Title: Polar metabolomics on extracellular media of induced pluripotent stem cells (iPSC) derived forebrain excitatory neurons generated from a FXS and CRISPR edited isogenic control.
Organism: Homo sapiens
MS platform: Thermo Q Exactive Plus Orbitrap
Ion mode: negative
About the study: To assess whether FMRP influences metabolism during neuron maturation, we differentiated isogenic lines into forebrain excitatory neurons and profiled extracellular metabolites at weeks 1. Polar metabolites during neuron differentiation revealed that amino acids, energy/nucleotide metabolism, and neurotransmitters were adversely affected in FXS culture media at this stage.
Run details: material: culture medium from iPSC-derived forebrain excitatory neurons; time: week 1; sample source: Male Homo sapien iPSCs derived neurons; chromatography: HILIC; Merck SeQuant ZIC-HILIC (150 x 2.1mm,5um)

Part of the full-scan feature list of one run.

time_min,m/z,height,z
0.23,166.053,1.4e6,-
0.40,106.040,1.7e7,-
0.40,107.035,7.3e6,-
0.40,130.040,1.4e6,-
0.40,105.045,1.3e6,1
0.40,133.051,1.2e6,-
0.40,136.051,1.2e6,-
0.40,122.035,1.0e6,-
0.40,82.040,9.6e5,-
0.40,98.023,4.6e5,-
0.55,106.040,1.2e7,-
0.67,106.040,1.4e7,-
0.98,134.046,4.1e5,-
1.03,106.040,1.5e7,-
1.15,166.053,1.3e6,-
1.18,107.035,6.6e6,-
1.18,82.040,8.8e5,-
1.18,123.055,8.4e5,-
1.32,134.046,3.9e5,-
1.35,106.040,1.3e7,-
1.35,83.024,3.4e6,-
1.39,106.040,1.3e7,-
1.44,166.053,1.4e6,-
1.44,134.046,3.8e5,-
1.54,83.024,3.4e6,-
1.69,134.046,3.7e5,-
1.81,81.044,6.8e5,-
1.83,106.040,1.5e7,-
1.83,107.035,7.3e6,-
1.83,132.056,3.5e6,-
1.83,91.029,1.9e6,-
1.83,130.040,1.4e6,-
1.83,105.045,1.2e6,1
1.83,82.028,1.1e6,-
1.88,325.185,7.2e5,1
1.88,265.148,2.0e6,1
1.90,311.169,1.2e6,1
1.91,297.153,8.2e5,1
1.93,283.264,1.8e6,1
1.93,281.249,7.3e5,1
